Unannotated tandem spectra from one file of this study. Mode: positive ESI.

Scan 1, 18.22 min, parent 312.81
strong (>30%): 303.17 295.06 294.07 196.97
medium (5-30%): 304.35 296.23 289.78 284.89 281.96 271.06 269.18 268.08 267.15 266.14 265.08 262.33 253.88 253.04 251.96 248.04 243.20 241.26 232.08 222.97 215.28 214.06 213.02 200.69 198.16 195.08 185.11 183.01 167.18 133.00 132.02 115.93

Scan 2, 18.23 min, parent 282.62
strong (>30%): 273.07 191.99
medium (5-30%): 273.68 265.03 264.09 192.57 149.96
weak (<5%): 166.00

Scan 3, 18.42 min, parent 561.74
strong (>30%): 443.18 361.21 319.21 243.09 201.02
medium (5-30%): 544.20 543.28 542.34 444.21 401.17 362.17 320.17 244.15
weak (<5%): 525.40 442.26 402.17 245.05 202.04 183.14 164.92

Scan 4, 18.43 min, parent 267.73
strong (>30%): 203.03 135.91
medium (5-30%): 250.04 249.01 204.04 164.91
weak (<5%): 258.14 223.98 221.03 208.95

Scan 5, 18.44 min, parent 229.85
strong (>30%): 212.03 211.02 115.84 69.83
medium (5-30%): 213.00 185.99 183.97 183.03 181.02 158.93 114.89 113.91 85.88
weak (<5%): 220.63 201.04 194.22 187.97 170.07 168.96 166.11 142.00 138.95

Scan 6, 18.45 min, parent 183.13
strong (>30%): 165.96 69.83
medium (5-30%): 154.11 148.79 139.06 137.89 136.56 114.13 86.04
weak (<5%): 174.61 167.11 165.02 115.15 98.08 97.09 84.06 72.00

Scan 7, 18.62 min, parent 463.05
strong (>30%): 446.14 445.14 444.12 365.13
medium (5-30%): 454.20 453.38 452.72 447.23 439.99 436.35 434.27 420.24 419.15 418.10 405.13 403.10 402.04 390.65 388.34 381.14 372.24 366.02 364.09 349.20 348.22 347.23 343.26 334.22 333.05 331.11 315.07
weak (<5%): 432.11 426.12 404.32 401.28 300.75

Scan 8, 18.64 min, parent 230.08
strong (>30%): 211.98 210.97 115.89 69.83
medium (5-30%): 213.05 186.00 183.99 183.07 181.01 158.95 114.90 113.91
weak (<5%): 200.97 199.93 194.03 188.03 184.99 182.01 170.07 169.04 165.93 142.00 139.03 117.92 116.93 99.92 85.92

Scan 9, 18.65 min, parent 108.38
strong (>30%): 80.88 79.93
medium (5-30%): 102.14 99.37 96.87 95.71 94.38 83.96

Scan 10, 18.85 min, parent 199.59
strong (>30%): 190.92 180.98
medium (5-30%): 183.09 181.97 170.98 170.00 155.84 154.91 152.94 138.95 108.97 104.98
weak (<5%): 190.00 171.99 168.96 156.95 153.97 138.03 124.92

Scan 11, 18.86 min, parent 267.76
strong (>30%): 249.00 202.98 135.92
medium (5-30%): 250.07 203.99
weak (<5%): 236.98 223.98 222.94 221.00 208.90 164.86

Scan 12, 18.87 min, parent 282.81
strong (>30%): 273.00 192.71 191.92
medium (5-30%): 273.78 265.11 264.12 165.97 149.98
weak (<5%): 266.05 250.16 218.88 183.07 161.94

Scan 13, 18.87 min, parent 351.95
strong (>30%): 342.25 335.19 334.12 333.12 321.13 320.19 319.19 308.20
medium (5-30%): 343.08 341.70 329.11 323.26 322.28 315.13 307.15 306.12 304.15 293.99 291.87 290.86 278.12 277.05 273.94 267.14 261.30 254.03 253.15 238.15 236.10 235.13 201.04 200.09 193.97 169.96 169.05 117.93

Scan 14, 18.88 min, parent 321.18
strong (>30%): 278.09 277.23 201.27
medium (5-30%): 311.78 304.10 303.15 267.90 251.23 202.09 188.05 168.23 166.10 165.08 102.03
weak (<5%): 292.13 184.14 183.20 154.10 96.00

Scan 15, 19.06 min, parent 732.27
strong (>30%): 612.32 530.40 412.24 411.30 402.21 401.22 320.24 319.20
medium (5-30%): 713.33 613.36 611.37 531.39 529.46 520.36 519.37 413.23
weak (<5%): 714.27 712.43 626.29 485.42 403.23 395.28 321.24 284.18

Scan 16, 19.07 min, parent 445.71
strong (>30%): 428.16 427.19 426.22 398.96 398.45 299.17 264.99 244.04
medium (5-30%): 436.81 435.91 435.21 429.19 414.15 410.22 409.10 402.09 401.20 400.22 386.10 366.85 356.05 355.05 348.21 338.55 331.17 330.07 329.11 328.19 327.22 324.20 316.07 314.10 313.12 310.15 298.02 229.14

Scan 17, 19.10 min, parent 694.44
strong (>30%): 676.36 675.40 594.33
medium (5-30%): 595.59 593.51
weak (<5%): 677.71 632.11 607.63 578.29 495.34 494.40 478.64 450.19 448.00 209.14

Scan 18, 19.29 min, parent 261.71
strong (>30%): 244.03 243.02 232.98 202.02 201.01 135.98
medium (5-30%): 253.39 252.63 251.68 246.36 245.08 241.08 234.97 233.95 230.45 225.06 220.07 219.15 216.99 215.88 214.96 194.90 180.39 154.97 153.94 147.92 131.96 129.98 128.94 83.82
weak (<5%): 239.07 231.10 212.30 175.13 171.06 80.86

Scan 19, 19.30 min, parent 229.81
strong (>30%): 211.98 210.94 115.85 69.78
medium (5-30%): 213.01 185.97 183.97 183.02 181.01 158.96 114.94 113.84 85.96
weak (<5%): 205.99 200.96 200.00 188.05 169.92 168.98 166.03 141.91 138.94 118.02 116.96

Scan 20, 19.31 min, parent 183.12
strong (>30%): 69.87
medium (5-30%): 166.08 155.02 149.08 138.92 138.01 86.01
weak (<5%): 166.97 165.09 154.00 153.48 140.97 137.10 125.93 114.05 113.10 95.96

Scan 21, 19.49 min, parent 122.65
strong (>30%): 113.33
medium (5-30%): 122.26 113.85 110.90 104.99 104.33 99.86
weak (<5%): 111.43 101.82 99.04 96.82 94.90 80.93 54.86

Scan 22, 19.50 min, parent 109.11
strong (>30%): 92.82 82.85 81.87 80.81 79.89 65.91
medium (5-30%): 106.88 100.84 99.82 97.71 97.18 53.14
weak (<5%): 106.31

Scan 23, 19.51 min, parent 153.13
strong (>30%): 134.88 133.93 110.80
medium (5-30%): 143.81 140.39 135.97 128.92 124.02 123.03 121.95 111.97 109.87 108.92 107.84 105.87 81.87
weak (<5%): 142.89 129.92 124.89 107.00 92.01 83.94 80.95

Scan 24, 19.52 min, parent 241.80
strong (>30%): 225.07
medium (5-30%): 224.05 222.99 180.91 150.84 111.88
weak (<5%): 231.80 197.95 197.06 196.06 152.88 128.98

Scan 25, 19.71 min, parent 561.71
strong (>30%): 443.21 361.16 319.16 243.08 201.05
medium (5-30%): 543.30 542.27 444.27 401.15 362.27 320.22 244.05 201.98
weak (<5%): 545.02 544.30 516.26 500.92 446.09 414.14 402.18 392.22 380.97 183.03 166.04 164.92

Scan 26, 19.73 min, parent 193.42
strong (>30%): 184.13 183.42 174.90 173.95 166.06 122.89
medium (5-30%): 185.07 176.97 175.95 170.00 164.91 163.97 162.99 162.29 153.31 151.98 151.00 150.03 148.84 148.00 146.95 145.94 136.98 136.05 133.11 119.83 96.90
weak (<5%): 172.48 135.09 131.91 128.09 124.99 124.03 121.89 118.96 69.98

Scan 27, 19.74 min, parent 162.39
strong (>30%): 154.07 153.14 131.97
medium (5-30%): 150.16 140.90 133.01 127.95 118.13
weak (<5%): 144.54 141.49 123.25

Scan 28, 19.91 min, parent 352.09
strong (>30%): 335.18 334.09 333.15 254.01
medium (5-30%): 343.07 342.23 341.70 337.37 321.73 320.96 320.14 319.23 309.01 308.08 307.13 306.15 292.04 291.08 261.04 253.08 236.12 231.19 117.88
weak (<5%): 323.94 323.15 290.04 284.42 266.27 261.98 240.11 237.27 221.09 208.04 202.54 201.08 194.13

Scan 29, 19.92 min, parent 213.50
strong (>30%): 194.98 184.03 165.99
medium (5-30%): 204.01 203.22 197.09 196.10 194.13 185.96 184.97 183.18 170.12 169.11 168.09 167.09 140.87 116.07 69.95
weak (<5%): 205.19 190.48 173.04 155.95 155.15 152.00 143.05 139.04 138.18 127.88 125.97 122.06 120.90 109.92 98.04 86.94 82.89 70.91

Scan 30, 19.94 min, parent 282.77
strong (>30%): 273.07 192.74 191.98
medium (5-30%): 273.82 265.02 264.09 149.98
weak (<5%): 218.94 183.00 165.98

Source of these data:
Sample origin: Streptomyces coelicolor
Acquired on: LTQ FT
Preparation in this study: nanoDESI-MS directly from colonies on agar; polar and non-polar extraction solvents; LTQ FT instrument.
Material: colony on agar
Method: nanoDESI-MS polar
Treatment: untreated control
Time: day 2
Title: Streptomyces coelicolor vs. bacterial signaling molecules
Accession: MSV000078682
